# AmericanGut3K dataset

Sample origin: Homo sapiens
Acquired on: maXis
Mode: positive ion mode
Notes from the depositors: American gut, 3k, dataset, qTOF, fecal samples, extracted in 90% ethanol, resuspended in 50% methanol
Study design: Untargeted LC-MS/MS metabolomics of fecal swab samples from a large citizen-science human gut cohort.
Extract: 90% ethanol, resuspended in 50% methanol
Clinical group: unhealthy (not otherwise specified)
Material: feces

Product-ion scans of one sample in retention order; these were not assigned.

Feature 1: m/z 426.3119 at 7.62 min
Masse 95.0847, Int. 221
Masse 123.1152, Int. 218
Masse 135.1174, Int. 134
Masse 151.0736, Int. 787
Masse 164.0826, Int. 126
Masse 165.0903, Int. 241
Masse 189.0903, Int. 145
Masse 191.1055, Int. 1000
Masse 221.1157, Int. 201
Masse 426.3122, Int. 995

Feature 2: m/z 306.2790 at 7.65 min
Masse 80.0505, Int. 54
Masse 98.0610, Int. 37
Masse 304.3003, Int. 833
Masse 306.2789, Int. 1000

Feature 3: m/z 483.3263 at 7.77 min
Masse 81.0704, Int. 73
Masse 86.0585, Int. 41
Masse 89.0567, Int. 57
Masse 198.0638, Int. 41
Masse 211.1544, Int. 48
Masse 283.2780, Int. 46
Masse 480.5434, Int. 54
Masse 481.3513, Int. 1000
Masse 483.3271, Int. 272

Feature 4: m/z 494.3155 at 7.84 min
Masse 89.0602, Int. 279
Masse 133.0821, Int. 270
Masse 134.0889, Int. 140
Masse 171.1383, Int. 490
Masse 227.1986, Int. 327
Masse 297.2789, Int. 712
Masse 298.2822, Int. 174
Masse 311.2946, Int. 1000
Masse 312.3008, Int. 166
Masse 494.3151, Int. 625

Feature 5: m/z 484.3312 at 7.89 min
Masse 89.0589, Int. 134
Masse 97.1010, Int. 42
Masse 188.1017, Int. 59
Masse 311.2940, Int. 1000
Masse 312.2969, Int. 195

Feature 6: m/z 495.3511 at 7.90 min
Masse 89.0600, Int. 214
Masse 133.0847, Int. 232
Masse 177.1119, Int. 148
Masse 221.1375, Int. 54
Masse 311.2938, Int. 1000
Masse 312.2968, Int. 262

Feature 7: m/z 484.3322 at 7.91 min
Masse 89.0601, Int. 50
Masse 133.0849, Int. 49
Masse 166.0909, Int. 55
Masse 267.2703, Int. 65
Masse 311.2932, Int. 1000
Masse 312.2978, Int. 248

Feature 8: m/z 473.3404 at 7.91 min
Masse 89.0586, Int. 262
Masse 133.0851, Int. 305
Masse 177.1117, Int. 113
Masse 311.2932, Int. 1000
Masse 312.2959, Int. 210

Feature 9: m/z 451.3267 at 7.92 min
Masse 87.0435, Int. 91
Masse 89.0606, Int. 308
Masse 95.0837, Int. 68
Masse 133.0864, Int. 372
Masse 177.1103, Int. 214
Masse 221.1398, Int. 46
Masse 227.1969, Int. 50
Masse 311.2944, Int. 1000
Masse 312.2968, Int. 274
Masse 318.1956, Int. 52

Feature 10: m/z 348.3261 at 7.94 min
Masse 81.0728, Int. 45
Masse 83.0503, Int. 43
Masse 121.1083, Int. 52
Masse 135.1201, Int. 54
Masse 173.9933, Int. 51
Masse 194.1570, Int. 54
Masse 222.1847, Int. 52
Masse 227.2026, Int. 45
Masse 346.3062, Int. 141
Masse 348.3245, Int. 1000

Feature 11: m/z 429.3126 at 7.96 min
Masse 89.0602, Int. 362
Masse 133.0852, Int. 416
Masse 155.1002, Int. 112
Masse 177.1115, Int. 277
Masse 227.2015, Int. 87
Masse 267.2660, Int. 93
Masse 268.2767, Int. 96
Masse 311.2950, Int. 1000
Masse 312.2952, Int. 298
Masse 313.3001, Int. 87

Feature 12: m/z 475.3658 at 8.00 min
Masse 283.2631, Int. 143
Masse 311.2937, Int. 1000
Masse 312.2949, Int. 179
Masse 313.2998, Int. 57

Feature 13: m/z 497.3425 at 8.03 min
Masse 167.1840, Int. 23
Masse 171.1377, Int. 52
Masse 221.2247, Int. 22
Masse 265.2534, Int. 17
Masse 311.2923, Int. 41
Masse 336.2942, Int. 17
Masse 394.7697, Int. 22
Masse 494.5687, Int. 100
Masse 495.5716, Int. 100
Masse 497.3458, Int. 1000

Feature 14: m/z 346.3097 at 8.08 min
Masse 86.0945, Int. 139
Masse 109.1050, Int. 58
Masse 112.0740, Int. 90
Masse 135.1174, Int. 52
Masse 159.1195, Int. 60
Masse 205.1393, Int. 49
Masse 246.2076, Int. 43
Masse 248.0481, Int. 47
Masse 323.2044, Int. 54
Masse 346.3111, Int. 1000

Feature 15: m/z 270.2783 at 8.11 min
Masse 81.0708, Int. 21
Masse 82.0627, Int. 24
Masse 83.0869, Int. 21
Masse 84.0810, Int. 39
Masse 97.1011, Int. 21
Masse 98.0941, Int. 18
Masse 110.0991, Int. 24
Masse 137.1341, Int. 27
Masse 252.2733, Int. 26
Masse 270.2798, Int. 1000

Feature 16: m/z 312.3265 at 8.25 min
Masse 81.0716, Int. 24
Masse 109.0962, Int. 24
Masse 145.1191, Int. 20
Masse 215.1759, Int. 22
Masse 229.1951, Int. 29
Masse 243.2079, Int. 21
Masse 270.3052, Int. 24
Masse 295.2969, Int. 21
Masse 297.2622, Int. 33
Masse 312.3269, Int. 1000

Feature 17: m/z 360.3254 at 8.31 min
Masse 81.0694, Int. 7
Masse 98.0582, Int. 19
Masse 135.1161, Int. 18
Masse 150.0883, Int. 15
Masse 164.1050, Int. 14
Masse 179.1760, Int. 8
Masse 261.1942, Int. 10
Masse 358.3520, Int. 14
Masse 358.3745, Int. 13
Masse 360.3253, Int. 1000

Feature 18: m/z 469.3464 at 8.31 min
Masse 109.0990, Int. 93
Masse 123.1173, Int. 131
Masse 127.1050, Int. 74
Masse 187.0401, Int. 102
Masse 277.2289, Int. 97
Masse 324.2714, Int. 74
Masse 466.5373, Int. 230
Masse 467.3002, Int. 135
Masse 467.4945, Int. 180
Masse 469.3521, Int. 1000

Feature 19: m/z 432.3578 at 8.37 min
Masse 98.9844, Int. 1000
Masse 109.1001, Int. 842
Masse 110.1050, Int. 421
Masse 151.0735, Int. 284
Masse 152.0801, Int. 219
Masse 165.0807, Int. 164
Masse 191.1050, Int. 249
Masse 283.2628, Int. 178
Masse 430.3845, Int. 172
Masse 432.3595, Int. 570

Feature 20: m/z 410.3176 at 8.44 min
Masse 135.0838, Int. 75
Masse 150.0655, Int. 111
Masse 151.0758, Int. 1000
Masse 176.0833, Int. 83
Masse 189.0916, Int. 146
Masse 190.0995, Int. 96
Masse 191.1034, Int. 348
Masse 205.1213, Int. 79
Masse 217.1242, Int. 104
Masse 410.3153, Int. 808

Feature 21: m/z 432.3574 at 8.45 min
Masse 98.9832, Int. 148
Masse 151.0728, Int. 146
Masse 152.0837, Int. 153
Masse 164.0797, Int. 280
Masse 165.0845, Int. 114
Masse 189.0909, Int. 152
Masse 191.1071, Int. 1000
Masse 192.1091, Int. 182
Masse 414.3520, Int. 88
Masse 432.3591, Int. 810

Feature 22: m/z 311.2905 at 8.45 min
Masse 83.0793, Int. 1000
Masse 85.1020, Int. 786
Masse 95.0893, Int. 905
Masse 107.0855, Int. 548
Masse 151.0699, Int. 595
Masse 156.0653, Int. 452
Masse 253.8005, Int. 881
Masse 270.2868, Int. 619
Masse 283.2334, Int. 452
Masse 309.1393, Int. 571

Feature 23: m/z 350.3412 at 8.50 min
Masse 83.0832, Int. 22
Masse 86.0951, Int. 20
Masse 112.0738, Int. 51
Masse 179.1462, Int. 29
Masse 266.2481, Int. 23
Masse 294.2365, Int. 19
Masse 319.7899, Int. 23
Masse 348.2767, Int. 27
Masse 348.3242, Int. 139
Masse 350.3406, Int. 1000

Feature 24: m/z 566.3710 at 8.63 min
Masse 95.0827, Int. 53
Masse 199.1700, Int. 51
Masse 227.2001, Int. 610
Masse 228.2017, Int. 68
Masse 282.2862, Int. 115
Masse 310.3141, Int. 60
Masse 312.2936, Int. 45
Masse 564.3957, Int. 47
Masse 564.4915, Int. 50
Masse 566.3713, Int. 1000

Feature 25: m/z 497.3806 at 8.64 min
Masse 97.1021, Int. 29
Masse 109.0984, Int. 44
Masse 165.1586, Int. 39
Masse 267.1485, Int. 34
Masse 270.3100, Int. 37
Masse 309.2740, Int. 31
Masse 435.3725, Int. 66
Masse 494.5638, Int. 350
Masse 495.5634, Int. 274
Masse 497.3837, Int. 1000

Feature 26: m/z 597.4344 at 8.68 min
Masse 311.2979, Int. 7
Masse 594.4941, Int. 7
Masse 597.4347, Int. 1000

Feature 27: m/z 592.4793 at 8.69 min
Masse 117.0903, Int. 69
Masse 171.1368, Int. 123
Masse 175.1317, Int. 47
Masse 199.1679, Int. 731
Masse 200.1725, Int. 107
Masse 227.1996, Int. 1000
Masse 228.2034, Int. 125
Masse 255.2312, Int. 165
Masse 311.2952, Int. 123
Masse 592.4790, Int. 330

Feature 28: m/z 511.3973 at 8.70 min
Masse 127.1493, Int. 32
Masse 142.0270, Int. 52
Masse 227.2000, Int. 220
Masse 256.2603, Int. 45
Masse 369.3579, Int. 96
Masse 465.3887, Int. 33
Masse 491.4074, Int. 36
Masse 508.5826, Int. 79
Masse 509.3824, Int. 50
Masse 511.3978, Int. 1000

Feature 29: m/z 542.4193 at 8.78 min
Masse 95.0839, Int. 114
Masse 231.0940, Int. 121
Masse 276.1604, Int. 211
Masse 282.2926, Int. 118
Masse 283.2777, Int. 132
Masse 446.3297, Int. 135
Masse 539.3895, Int. 170
Masse 540.4576, Int. 156
Masse 540.5228, Int. 138
Masse 542.4145, Int. 1000

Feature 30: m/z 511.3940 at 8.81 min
Masse 133.0946, Int. 110
Masse 162.1300, Int. 46
Masse 283.2794, Int. 53
Masse 401.3060, Int. 46
Masse 464.1118, Int. 45
Masse 508.5884, Int. 146
Masse 509.3174, Int. 67
Masse 509.3810, Int. 327
Masse 509.5808, Int. 76
Masse 511.4016, Int. 1000

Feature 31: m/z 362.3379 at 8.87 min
Masse 105.0703, Int. 69
Masse 149.1053, Int. 63
Masse 195.1221, Int. 75
Masse 304.1065, Int. 75
Masse 320.3240, Int. 163
Masse 360.3571, Int. 166
Masse 362.3412, Int. 1000

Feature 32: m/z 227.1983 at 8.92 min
Masse 84.0447, Int. 53
Masse 85.0553, Int. 107
Masse 215.1401, Int. 34
Masse 227.1993, Int. 1000

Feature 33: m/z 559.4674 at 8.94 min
Masse 117.0910, Int. 127
Masse 135.1211, Int. 69
Masse 157.1109, Int. 101
Masse 166.1246, Int. 121
Masse 175.1342, Int. 82
Masse 186.1259, Int. 71
Masse 209.1621, Int. 63
Masse 285.1386, Int. 89
Masse 375.3257, Int. 98
Masse 559.4733, Int. 1000

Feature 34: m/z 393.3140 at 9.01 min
Masse 83.0871, Int. 65
Masse 170.1078, Int. 45
Masse 182.1049, Int. 46
Masse 209.1336, Int. 62
Masse 229.1593, Int. 48
Masse 253.1600, Int. 105
Masse 268.1843, Int. 454
Masse 269.1834, Int. 131
Masse 310.2219, Int. 47
Masse 393.3178, Int. 1000

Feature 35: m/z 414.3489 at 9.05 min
Masse 119.0850, Int. 68
Masse 122.0753, Int. 84
Masse 138.1349, Int. 75
Masse 150.0663, Int. 222
Masse 151.0747, Int. 895
Masse 152.0815, Int. 140
Masse 191.1042, Int. 202
Masse 192.1124, Int. 71
Masse 201.0066, Int. 69
Masse 414.3480, Int. 1000

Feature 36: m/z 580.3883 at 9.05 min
Masse 99.0811, Int. 169
Masse 175.1320, Int. 169
Masse 186.1236, Int. 173
Masse 227.2027, Int. 239
Masse 255.2312, Int. 324
Masse 559.4826, Int. 192
Masse 564.5331, Int. 149
Masse 565.5445, Int. 118
Masse 577.4893, Int. 180
Masse 580.3865, Int. 1000

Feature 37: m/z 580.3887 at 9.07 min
Masse 81.0318, Int. 197
Masse 117.0872, Int. 141
Masse 166.1239, Int. 134
Masse 255.2241, Int. 195
Masse 284.2945, Int. 182
Masse 561.4949, Int. 130
Masse 564.5399, Int. 180
Masse 577.4797, Int. 271
Masse 577.9140, Int. 151
Masse 580.3867, Int. 1000

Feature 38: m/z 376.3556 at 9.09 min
Masse 89.0608, Int. 18
Masse 95.0823, Int. 20
Masse 98.9845, Int. 18
Masse 138.0971, Int. 38
Masse 195.0858, Int. 19
Masse 227.1977, Int. 26
Masse 263.8205, Int. 22
Masse 300.0226, Int. 18
Masse 367.2300, Int. 19
Masse 376.3572, Int. 1000

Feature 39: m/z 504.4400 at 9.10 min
Masse 125.1316, Int. 64
Masse 137.0600, Int. 1000
Masse 138.0594, Int. 67
Masse 154.0866, Int. 424
Masse 155.0885, Int. 70
Masse 159.1149, Int. 46
Masse 311.2968, Int. 96
Masse 476.3707, Int. 51
Masse 501.3604, Int. 62
Masse 504.4425, Int. 816

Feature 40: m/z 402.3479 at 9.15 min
Masse 136.0510, Int. 164
Masse 137.0580, Int. 304
Masse 138.0657, Int. 128
Masse 139.0704, Int. 43
Masse 177.0483, Int. 37
Masse 177.0910, Int. 329
Masse 178.0918, Int. 78
Masse 250.1700, Int. 37
Masse 376.3490, Int. 43
Masse 402.3494, Int. 1000

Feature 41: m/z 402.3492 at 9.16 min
Masse 136.0508, Int. 80
Masse 137.0587, Int. 173
Masse 138.0657, Int. 134
Masse 139.0676, Int. 14
Masse 150.0674, Int. 24
Masse 162.0681, Int. 19
Masse 163.0750, Int. 21
Masse 177.0904, Int. 203
Masse 178.0917, Int. 25
Masse 402.3486, Int. 1000

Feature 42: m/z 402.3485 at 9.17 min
Masse 121.0640, Int. 12
Masse 136.0508, Int. 82
Masse 137.0590, Int. 230
Masse 138.0658, Int. 111
Masse 150.0658, Int. 16
Masse 163.0770, Int. 26
Masse 177.0900, Int. 250
Masse 178.0947, Int. 23
Masse 191.1049, Int. 14
Masse 402.3481, Int. 1000

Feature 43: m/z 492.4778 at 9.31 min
Masse 98.9824, Int. 182
Masse 236.2361, Int. 493
Masse 237.2369, Int. 117
Masse 252.2673, Int. 165
Masse 254.2489, Int. 112
Masse 264.2696, Int. 1000
Masse 265.2678, Int. 229
Masse 282.2796, Int. 202
Masse 453.3336, Int. 90
Masse 492.4811, Int. 725

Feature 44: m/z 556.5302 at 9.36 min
Masse 252.2671, Int. 118
Masse 266.2838, Int. 130
Masse 270.2812, Int. 168
Masse 284.2945, Int. 195
Masse 520.5092, Int. 162
Masse 536.5016, Int. 206
Masse 538.5192, Int. 700
Masse 539.5219, Int. 245
Masse 554.5177, Int. 161
Masse 556.5323, Int. 1000

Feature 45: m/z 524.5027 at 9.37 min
Masse 242.2400, Int. 220
Masse 264.2675, Int. 367
Masse 270.3112, Int. 205
Masse 282.2705, Int. 174
Masse 283.2867, Int. 128
Masse 300.3021, Int. 135
Masse 506.4978, Int. 1000
Masse 507.5127, Int. 159
Masse 522.5975, Int. 807
Masse 524.5052, Int. 722

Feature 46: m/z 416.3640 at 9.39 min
Masse 150.0656, Int. 222
Masse 151.0745, Int. 938
Masse 152.0791, Int. 122
Masse 165.0911, Int. 41
Masse 177.0896, Int. 105
Masse 191.1051, Int. 203
Masse 416.3647, Int. 1000

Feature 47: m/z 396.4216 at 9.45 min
Masse 75.0609, Int. 12
Masse 101.0943, Int. 15
Masse 144.1392, Int. 127
Masse 145.1465, Int. 41
Masse 183.1193, Int. 20
Masse 199.1583, Int. 19
Masse 247.2392, Int. 15
Masse 355.1820, Int. 13
Masse 379.1918, Int. 17
Masse 396.4196, Int. 1000

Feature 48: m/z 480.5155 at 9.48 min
Masse 87.0442, Int. 54
Masse 98.9822, Int. 102
Masse 124.9380, Int. 36
Masse 177.1617, Int. 37
Masse 228.2323, Int. 112
Masse 256.2616, Int. 105
Masse 257.2700, Int. 49
Masse 284.2928, Int. 38
Masse 475.4485, Int. 39
Masse 480.5157, Int. 1000

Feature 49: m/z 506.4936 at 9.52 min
Masse 250.2541, Int. 80
Masse 253.2704, Int. 88
Masse 264.2679, Int. 1000
Masse 265.2700, Int. 264
Masse 282.2770, Int. 106
Masse 476.4857, Int. 98
Masse 488.4774, Int. 132
Masse 503.2813, Int. 344
Masse 504.4557, Int. 78
Masse 506.4940, Int. 570

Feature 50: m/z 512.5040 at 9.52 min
Masse 228.2344, Int. 271
Masse 238.2497, Int. 131
Masse 254.2840, Int. 121
Masse 256.2615, Int. 546
Masse 266.2806, Int. 160
Masse 284.2925, Int. 283
Masse 476.4777, Int. 110
Masse 494.4947, Int. 1000
Masse 495.4962, Int. 405
Masse 512.5090, Int. 837

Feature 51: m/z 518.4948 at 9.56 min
Masse 81.0675, Int. 152
Masse 83.0478, Int. 132
Masse 84.0426, Int. 195
Masse 96.0838, Int. 168
Masse 262.2548, Int. 1000
Masse 263.2556, Int. 228
Masse 515.3058, Int. 271
Masse 515.3580, Int. 528
Masse 516.3348, Int. 162
Masse 518.4953, Int. 709

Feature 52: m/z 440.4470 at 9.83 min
Masse 100.9868, Int. 165
Masse 150.0926, Int. 73
Masse 214.2497, Int. 76
Masse 345.1870, Int. 70
Masse 422.4346, Int. 102
Masse 423.4275, Int. 194
Masse 438.2342, Int. 70
Masse 438.4043, Int. 105
Masse 438.4980, Int. 695
Masse 440.4449, Int. 1000

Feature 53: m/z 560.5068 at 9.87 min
Masse 95.0771, Int. 87
Masse 151.1519, Int. 74
Masse 279.2333, Int. 105
Masse 445.3739, Int. 71
Masse 515.3309, Int. 107
Masse 543.4708, Int. 112
Masse 558.3025, Int. 79
Masse 558.3735, Int. 92
Masse 558.4123, Int. 89
Masse 560.4994, Int. 1000

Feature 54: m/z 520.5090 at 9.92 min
Masse 252.2661, Int. 110
Masse 264.2677, Int. 1000
Masse 265.2719, Int. 210
Masse 282.2771, Int. 146
Masse 283.2805, Int. 48
Masse 502.4972, Int. 90
Masse 520.5097, Int. 710

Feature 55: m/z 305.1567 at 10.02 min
Masse 85.1004, Int. 600
Masse 127.0738, Int. 509
Masse 303.1034, Int. 709
Masse 303.1454, Int. 1000

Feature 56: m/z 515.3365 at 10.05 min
Masse 98.9830, Int. 1000
Masse 291.2285, Int. 790
Masse 327.1991, Int. 658
Masse 401.8008, Int. 447
Masse 457.3472, Int. 579
Masse 498.3431, Int. 526
Masse 512.2568, Int. 658
Masse 512.4675, Int. 868
Masse 512.5038, Int. 1000
Masse 513.3346, Int. 605

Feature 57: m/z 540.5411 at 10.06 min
Masse 252.2688, Int. 211
Masse 256.2688, Int. 231
Masse 266.2778, Int. 227
Masse 270.2753, Int. 355
Masse 282.2802, Int. 401
Masse 284.2888, Int. 409
Masse 299.3045, Int. 314
Masse 311.2963, Int. 264
Masse 522.5203, Int. 1000
Masse 523.5353, Int. 318

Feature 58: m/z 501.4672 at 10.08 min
Masse 109.0944, Int. 352
Masse 191.1746, Int. 318
Masse 203.1757, Int. 398
Masse 273.2621, Int. 477
Masse 457.2628, Int. 330
Masse 457.3403, Int. 614
Masse 458.3388, Int. 625
Masse 495.3172, Int. 341
Masse 499.3515, Int. 1000
Masse 499.4499, Int. 341

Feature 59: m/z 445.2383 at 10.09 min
Masse 124.1174, Int. 65
Masse 163.1443, Int. 60
Masse 288.1396, Int. 88
Masse 289.2796, Int. 75
Masse 314.2938, Int. 78
Masse 399.2303, Int. 168
Masse 443.2995, Int. 304
Masse 443.3386, Int. 276
Masse 443.4003, Int. 136
Masse 445.2391, Int. 1000

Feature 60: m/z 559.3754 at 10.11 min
Masse 98.9847, Int. 69
Masse 133.1042, Int. 88
Masse 180.1096, Int. 69
Masse 264.2691, Int. 86
Masse 355.3177, Int. 78
Masse 515.3253, Int. 140
Masse 556.4261, Int. 76
Masse 557.2668, Int. 97
Masse 557.3816, Int. 107
Masse 559.3806, Int. 1000

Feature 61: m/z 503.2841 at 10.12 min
Masse 95.0869, Int. 110
Masse 217.1942, Int. 91
Masse 457.2762, Int. 113
Masse 500.3873, Int. 105
Masse 500.4534, Int. 85
Masse 500.5158, Int. 91
Masse 501.3088, Int. 110
Masse 501.3395, Int. 113
Masse 501.5109, Int. 91
Masse 503.2814, Int. 1000

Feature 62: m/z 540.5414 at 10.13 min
Masse 137.1305, Int. 81
Masse 256.2621, Int. 290
Masse 282.2741, Int. 99
Masse 284.2909, Int. 264
Masse 302.3054, Int. 83
Masse 522.5243, Int. 726
Masse 523.5214, Int. 173
Masse 537.5361, Int. 89
Masse 538.2626, Int. 87
Masse 540.5343, Int. 1000

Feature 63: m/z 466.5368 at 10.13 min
Masse 109.1034, Int. 89
Masse 133.0863, Int. 147
Masse 137.1346, Int. 61
Masse 188.1058, Int. 89
Masse 232.2522, Int. 64
Masse 289.2794, Int. 71
Masse 364.2938, Int. 55
Masse 379.3129, Int. 55
Masse 447.2307, Int. 71
Masse 466.5340, Int. 1000

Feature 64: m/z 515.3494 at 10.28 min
Masse 89.0630, Int. 100
Masse 260.0632, Int. 86
Masse 273.2620, Int. 89
Masse 312.2504, Int. 109
Masse 435.3623, Int. 189
Masse 467.3744, Int. 123
Masse 471.3499, Int. 95
Masse 474.2410, Int. 100
Masse 513.3340, Int. 106
Masse 515.3523, Int. 1000

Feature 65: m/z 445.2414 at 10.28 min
Masse 93.0691, Int. 78
Masse 157.1037, Int. 59
Masse 223.0569, Int. 41
Masse 296.1917, Int. 46
Masse 312.9586, Int. 37
Masse 399.1788, Int. 35
Masse 400.2314, Int. 107
Masse 442.4283, Int. 65
Masse 443.2919, Int. 218
Masse 445.2445, Int. 1000

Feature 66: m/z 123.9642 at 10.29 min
Masse 122.9663, Int. 31
Masse 123.0919, Int. 95
Masse 123.9649, Int. 132
Masse 124.0382, Int. 68
Masse 124.0855, Int. 1000

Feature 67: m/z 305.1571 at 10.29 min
Masse 80.0497, Int. 1000
Masse 261.1270, Int. 839
Masse 287.1552, Int. 839
Masse 302.8506, Int. 935
Masse 303.1502, Int. 742

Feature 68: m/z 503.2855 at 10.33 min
Masse 122.0932, Int. 68
Masse 168.0763, Int. 49
Masse 400.2462, Int. 66
Masse 458.2812, Int. 60
Masse 486.3679, Int. 53
Masse 494.2386, Int. 71
Masse 500.3839, Int. 51
Masse 501.2505, Int. 62
Masse 501.3421, Int. 287
Masse 503.2854, Int. 1000

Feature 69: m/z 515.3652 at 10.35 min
Masse 168.1129, Int. 604
Masse 177.1136, Int. 641
Masse 266.2754, Int. 566
Masse 469.3245, Int. 755
Masse 471.3239, Int. 415
Masse 475.7480, Int. 1000
Masse 500.9201, Int. 472
Masse 512.4046, Int. 566
Masse 512.4971, Int. 396
Masse 513.4540, Int. 377

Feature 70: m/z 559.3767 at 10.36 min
Masse 203.1201, Int. 79
Masse 207.2061, Int. 96
Masse 324.2903, Int. 128
Masse 338.2960, Int. 90
Masse 515.3210, Int. 251
Masse 535.0019, Int. 87
Masse 549.3710, Int. 90
Masse 556.3604, Int. 115
Masse 556.5493, Int. 101
Masse 559.3843, Int. 1000

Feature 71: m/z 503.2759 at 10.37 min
Masse 115.0569, Int. 54
Masse 254.2540, Int. 62
Masse 387.2074, Int. 54
Masse 425.2841, Int. 56
Masse 457.2840, Int. 52
Masse 457.9494, Int. 60
Masse 458.2920, Int. 52
Masse 501.3322, Int. 118
Masse 501.3571, Int. 132
Masse 503.2827, Int. 1000

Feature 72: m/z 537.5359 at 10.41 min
Masse 281.2891, Int. 97
Masse 282.2755, Int. 1000
Masse 283.2036, Int. 87
Masse 283.2844, Int. 211
Masse 285.0145, Int. 104
Masse 299.3111, Int. 125
Masse 300.3136, Int. 125
Masse 489.8070, Int. 82
Masse 534.3660, Int. 95
Masse 537.5414, Int. 592

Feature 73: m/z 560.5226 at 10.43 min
Masse 111.1227, Int. 77
Masse 126.0570, Int. 62
Masse 149.1359, Int. 75
Masse 201.1690, Int. 89
Masse 263.2332, Int. 159
Masse 283.2715, Int. 107
Masse 508.8995, Int. 85
Masse 515.3184, Int. 137
Masse 516.2437, Int. 62
Masse 560.5176, Int. 1000

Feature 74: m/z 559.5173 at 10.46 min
Masse 87.0417, Int. 13
Masse 133.0812, Int. 15
Masse 175.1398, Int. 11
Masse 279.2215, Int. 15
Masse 353.2441, Int. 13
Masse 409.3253, Int. 17
Masse 515.3271, Int. 20
Masse 516.3427, Int. 13
Masse 557.3671, Int. 13
Masse 559.5184, Int. 1000

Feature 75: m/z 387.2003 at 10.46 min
Masse 101.0834, Int. 92
Masse 306.9831, Int. 86
Masse 340.9101, Int. 82
Masse 343.1220, Int. 115
Masse 344.3321, Int. 66
Masse 355.2706, Int. 76
Masse 385.2294, Int. 164
Masse 385.2527, Int. 220
Masse 385.2878, Int. 178
Masse 387.1983, Int. 1000

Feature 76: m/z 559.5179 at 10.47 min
Masse 87.0446, Int. 19
Masse 98.1023, Int. 8
Masse 299.1542, Int. 7
Masse 419.2938, Int. 7
Masse 515.3254, Int. 13
Masse 538.8865, Int. 8
Masse 556.3626, Int. 12
Masse 557.3951, Int. 8
Masse 557.5531, Int. 10
Masse 559.5184, Int. 1000

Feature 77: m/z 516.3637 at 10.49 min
Masse 172.1399, Int. 367
Masse 321.2754, Int. 333
Masse 356.0914, Int. 467
Masse 440.8483, Int. 300
Masse 473.1361, Int. 450
Masse 498.4614, Int. 350
Masse 501.2079, Int. 267
Masse 513.4210, Int. 467
Masse 516.3637, Int. 1000
